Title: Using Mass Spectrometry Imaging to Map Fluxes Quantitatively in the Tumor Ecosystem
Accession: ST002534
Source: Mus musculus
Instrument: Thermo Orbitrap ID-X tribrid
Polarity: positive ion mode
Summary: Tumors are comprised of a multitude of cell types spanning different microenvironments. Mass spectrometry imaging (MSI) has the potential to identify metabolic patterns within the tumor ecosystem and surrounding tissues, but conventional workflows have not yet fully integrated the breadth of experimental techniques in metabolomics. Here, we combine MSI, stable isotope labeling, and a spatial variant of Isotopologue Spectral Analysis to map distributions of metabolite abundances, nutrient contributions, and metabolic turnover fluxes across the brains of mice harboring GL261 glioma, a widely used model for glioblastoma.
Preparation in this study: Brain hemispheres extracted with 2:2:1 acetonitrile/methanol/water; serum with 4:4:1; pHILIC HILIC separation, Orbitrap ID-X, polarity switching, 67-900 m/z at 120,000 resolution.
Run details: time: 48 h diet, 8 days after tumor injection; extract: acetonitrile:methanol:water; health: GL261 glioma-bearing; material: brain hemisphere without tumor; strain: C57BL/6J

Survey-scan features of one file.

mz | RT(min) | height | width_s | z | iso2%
91.054 | 10.56 | 4.1e3 | 88 | - | -
161.128 | 10.59 | 2.3e4 | 14 | - | -
173.477 | 10.59 | 1.2e4 | 31 | - | -
144.102 | 10.59 | 1.1e4 | 16 | - | -
141.051 | 10.59 | 6.5e3 | 25 | - | -
116.143 | 10.59 | 6.4e3 | 25 | - | -
132.102 | 10.59 | 5.7e3 | 29 | - | -
88.076 | 10.59 | 5.0e3 | 31 | - | -
195.123 | 10.59 | 4.9e3 | 14 | - | -
74.096 | 10.62 | 6.6e4 | 12 | - | -
131.118 | 10.62 | 7.3e3 | 23 | - | -
103.075 | 10.62 | 6.1e3 | 14 | - | -
139.123 | 10.62 | 5.5e3 | 8 | - | -
170.117 | 10.62 | 4.3e3 | 14 | - | -
132.065 | 10.62 | 3.1e3 | 205 | - | -
81.045 | 10.66 | 5.0e4 | 43 | - | -
152.070 | 10.66 | 1.2e4 | 12 | - | -
137.060 | 10.66 | 1.2e4 | 12 | - | -
190.107 | 10.66 | 9.0e3 | 27 | - | -
137.071 | 10.69 | 3.2e4 | 16 | 1 | -
95.060 | 10.69 | 6.4e3 | 51 | - | -
89.060 | 10.69 | 6.2e3 | 33 | - | -
159.061 | 10.69 | 3.7e3 | 78 | - | -
212.092 | 10.72 | 4.1e4 | 31 | - | -
112.050 | 10.72 | 1.1e4 | 8 | - | -
184.073 | 10.72 | 6.2e3 | 95 | - | -
123.040 | 10.72 | 5.5e3 | 25 | - | -
202.924 | 10.72 | 3.8e3 | 33 | - | -
154.123 | 10.72 | 3.8e3 | 62 | - | -
456.909 | 10.72 | 2.7e3 | 25 | - | -
180.102 | 10.72 | 2.4e3 | 18 | - | -
172.097 | 10.72 | 2.4e3 | 23 | - | -
79.042 | 10.75 | 5.2e4 | 23 | - | -
193.998 | 10.75 | 4.8e4 | 232 | - | -
100.024 | 10.75 | 3.7e3 | 57 | - | -
106.052 | 10.75 | 3.2e3 | 51 | - | -
257.973 | 10.75 | 2.4e3 | 18 | - | -
74.096 | 10.79 | 6.3e4 | 47 | - | -
188.070 | 10.79 | 5.8e3 | 21 | - | -
390.882 | 10.79 | 5.7e3 | 222 | - | -
86.096 | 10.79 | 4.8e3 | 29 | - | -
96.044 | 10.79 | 4.3e3 | 19 | - | -
105.954 | 10.79 | 3.8e3 | 33 | - | -
163.133 | 10.79 | 3.3e3 | 14 | - | -
130.159 | 10.82 | 1.4e4 | 29 | - | -
178.975 | 10.82 | 1.2e4 | 19 | - | -
115.087 | 10.82 | 1.1e4 | 29 | - | -
113.107 | 10.82 | 5.8e3 | 31 | - | -
157.028 | 10.82 | 4.8e3 | 25 | - | -
132.056 | 10.82 | 3.9e3 | 25 | - | -
84.044 | 10.82 | 3.7e3 | 58 | - | -
105.055 | 10.82 | 3.4e3 | 78 | - | -
199.180 | 10.85 | 4.3e3 | 10 | - | -
144.066 | 10.85 | 3.1e3 | 88 | - | -
100.076 | 10.88 | 8.6e3 | 64 | - | -
130.086 | 10.88 | 6.3e3 | 10 | - | -
72.081 | 10.88 | 5.7e3 | 14 | - | -
88.076 | 10.88 | 5.1e3 | 14 | - | -
156.077 | 10.92 | 7.3e3 | 8 | - | -
111.092 | 10.92 | 4.9e3 | 39 | - | -
138.063 | 10.92 | 4.6e3 | 19 | - | -
163.133 | 10.92 | 4.5e3 | 39 | - | -
97.991 | 10.92 | 3.7e3 | 45 | - | -
149.023 | 10.92 | 3.0e3 | 140 | - | -
434.871 | 10.92 | 2.4e3 | 68 | - | -
84.081 | 10.95 | 8.2e3 | 10 | - | -
93.045 | 10.95 | 4.1e3 | 8 | - | -
199.180 | 10.95 | 3.9e3 | 17 | - | -
104.107 | 10.98 | 1.5e4 | 8 | - | -
131.118 | 10.98 | 8.5e3 | 16 | - | -
116.071 | 10.98 | 6.4e3 | 33 | - | -
123.040 | 10.98 | 4.6e3 | 21 | - | -
323.077 | 10.98 | 3.7e3 | 12 | - | -
195.088 | 10.98 | 3.2e3 | 95 | - | -
203.183 | 10.98 | 2.9e3 | 117 | - | -
91.054 | 11.01 | 2.3e4 | 37 | 1 | -
105.045 | 11.01 | 1.3e4 | 21 | - | -
137.058 | 11.01 | 1.2e4 | 27 | - | -
177.975 | 11.01 | 1.2e4 | 25 | - | -
87.044 | 11.01 | 9.1e3 | 19 | - | -
141.051 | 11.01 | 8.2e3 | 25 | - | -
130.109 | 11.01 | 8.2e3 | 8 | - | -
158.154 | 11.01 | 8.1e3 | 78 | - | -
123.100 | 11.01 | 6.6e3 | 56 | - | -
83.060 | 11.01 | 6.3e3 | 12 | - | -
188.070 | 11.01 | 6.1e3 | 21 | - | -
96.044 | 11.01 | 4.3e3 | 33 | - | -
696.987 | 11.01 | 4.1e3 | 12 | - | -
213.073 | 11.01 | 3.9e3 | 58 | - | -
129.102 | 11.01 | 3.9e3 | 31 | - | -
109.065 | 11.01 | 3.1e3 | 17 | - | -
189.123 | 11.01 | 2.7e3 | 45 | - | -
147.113 | 11.05 | 6.6e4 | 14 | 1 | -
130.086 | 11.05 | 3.1e4 | 14 | - | -
499.041 | 11.05 | 9.2e3 | 16 | - | -
123.080 | 11.05 | 6.4e3 | 23 | - | -
145.986 | 11.05 | 6.4e3 | 55 | - | -
226.180 | 11.05 | 6.0e3 | 115 | - | -
521.023 | 11.05 | 5.7e3 | 12 | - | -
191.091 | 11.05 | 5.6e3 | 56 | - | -
139.018 | 11.05 | 4.5e3 | 45 | - | -
113.107 | 11.05 | 4.4e3 | 16 | - | -
345.059 | 11.05 | 4.0e3 | 10 | - | -
90.055 | 11.05 | 3.1e3 | 25 | - | -
544.968 | 11.05 | 3.0e3 | 14 | - | -
675.004 | 11.05 | 2.4e3 | 12 | - | -
104.037 | 11.08 | 1.0e4 | 16 | - | -
150.055 | 11.08 | 8.0e3 | 35 | - | -
88.076 | 11.08 | 6.3e3 | 12 | - | -
118.065 | 11.08 | 4.2e3 | 29 | - | -
137.046 | 11.08 | 4.1e3 | 39 | - | -
202.924 | 11.08 | 3.8e3 | 19 | - | -
522.986 | 11.08 | 2.7e3 | 14 | - | -
124.087 | 11.08 | 2.7e3 | 56 | - | -
152.071 | 11.11 | 4.2e4 | 37 | 1 | -
139.123 | 11.11 | 8.5e3 | 27 | - | -
126.066 | 11.11 | 3.8e3 | 154 | - | -
79.042 | 11.14 | 5.2e4 | 21 | - | -
114.066 | 11.14 | 4.2e4 | 195 | - | -
154.086 | 11.14 | 2.7e4 | 37 | - | -
138.091 | 11.14 | 2.3e4 | 175 | - | -
130.109 | 11.14 | 1.1e4 | 10 | - | -
115.087 | 11.14 | 1.1e4 | 19 | - | -
190.107 | 11.14 | 9.9e3 | 31 | - | -
103.075 | 11.14 | 7.5e3 | 29 | - | -
156.077 | 11.14 | 7.3e3 | 25 | - | -
110.071 | 11.14 | 6.3e3 | 12 | - | -
116.143 | 11.14 | 5.2e3 | 53 | - | -
86.060 | 11.14 | 5.1e3 | 33 | - | -
141.051 | 11.14 | 5.1e3 | 14 | - | -
170.118 | 11.14 | 5.0e3 | 90 | - | -
89.060 | 11.14 | 4.9e3 | 10 | - | -
276.144 | 11.14 | 4.9e3 | 193 | - | -
126.055 | 11.14 | 3.9e3 | 14 | - | -
100.112 | 11.14 | 3.8e3 | 62 | - | -
222.149 | 11.14 | 3.7e3 | 142 | - | -
107.060 | 11.14 | 3.2e3 | 107 | - | -
98.060 | 11.14 | 2.9e3 | 156 | - | -
204.089 | 11.14 | 2.8e3 | 12 | - | -
375.921 | 11.14 | 2.7e3 | 33 | - | -
145.134 | 11.18 | 1.4e4 | 31 | - | -
131.118 | 11.18 | 8.5e3 | 29 | - | -
132.102 | 11.18 | 6.1e3 | 27 | - | -
157.028 | 11.18 | 5.3e3 | 49 | - | -
206.154 | 11.18 | 5.2e3 | 60 | - | -
792.747 | 11.18 | 5.1e3 | 35 | - | -
125.071 | 11.18 | 5.1e3 | 72 | - | -
99.055 | 11.18 | 4.8e3 | 19 | - | -
498.822 | 11.18 | 4.4e3 | 56 | - | -
111.055 | 11.18 | 4.2e3 | 12 | - | -
130.050 | 11.18 | 3.9e3 | 117 | - | -
147.984 | 11.18 | 3.4e3 | 72 | - | -
794.754 | 11.18 | 3.2e3 | 62 | - | -
198.149 | 11.18 | 3.0e3 | 78 | - | -
194.118 | 11.18 | 2.8e3 | 41 | - | -
244.191 | 11.18 | 2.8e3 | 51 | - | -
530.903 | 11.18 | 2.7e3 | 82 | - | -
212.092 | 11.21 | 5.2e4 | 37 | - | -
352.928 | 11.21 | 3.8e4 | 88 | - | -
158.959 | 11.21 | 1.8e4 | 23 | - | -
236.934 | 11.21 | 8.0e3 | 31 | - | -
154.085 | 11.21 | 3.2e3 | 86 | - | -
80.049 | 11.24 | 1.2e4 | 12 | - | -
202.177 | 11.24 | 2.9e3 | 88 | - | -
200.957 | 11.24 | 2.6e3 | 90 | - | -
257.973 | 11.24 | 2.5e3 | 14 | - | -
103.131 | 11.24 | 2.5e3 | 115 | - | -
416.865 | 11.24 | 2.5e3 | 62 | - | -
130.109 | 11.27 | 1.4e4 | 10 | - | -
104.037 | 11.27 | 8.5e3 | 12 | - | -
83.060 | 11.27 | 7.4e3 | 16 | - | -
103.075 | 11.27 | 7.2e3 | 25 | - | -
113.107 | 11.27 | 5.4e3 | 8 | - | -
164.067 | 11.27 | 5.1e3 | 134 | - | -
123.080 | 11.27 | 4.8e3 | 12 | - | -
86.060 | 11.27 | 4.7e3 | 10 | - | -
93.045 | 11.27 | 4.6e3 | 16 | - | -
110.071 | 11.27 | 4.2e3 | 37 | - | -
86.096 | 11.27 | 4.1e3 | 25 | - | -
152.057 | 11.27 | 3.6e3 | 130 | - | -
203.139 | 11.27 | 3.4e3 | 84 | - | -
190.067 | 11.27 | 2.3e3 | 33 | - | -
105.045 | 11.30 | 1.1e4 | 62 | - | -
115.087 | 11.30 | 1.1e4 | 23 | - | -
112.051 | 11.30 | 1.0e4 | 25 | - | -
100.076 | 11.30 | 6.9e3 | 18 | - | -
634.794 | 11.30 | 6.1e3 | 107 | - | -
95.060 | 11.30 | 5.7e3 | 31 | - | -
123.040 | 11.30 | 5.3e3 | 14 | - | -
202.925 | 11.30 | 4.4e3 | 39 | - | -
125.071 | 11.30 | 3.7e3 | 29 | - | -
105.055 | 11.30 | 3.2e3 | 27 | - | -
81.045 | 11.34 | 4.8e4 | 14 | 1 | -
79.042 | 11.34 | 4.6e4 | 103 | - | -
114.091 | 11.34 | 9.3e3 | 25 | - | -
139.123 | 11.34 | 6.7e3 | 21 | - | -
89.060 | 11.34 | 6.4e3 | 18 | - | -
116.071 | 11.34 | 6.0e3 | 16 | - | -
104.107 | 11.34 | 4.4e3 | 18 | - | -
100.024 | 11.34 | 4.1e3 | 25 | - | -
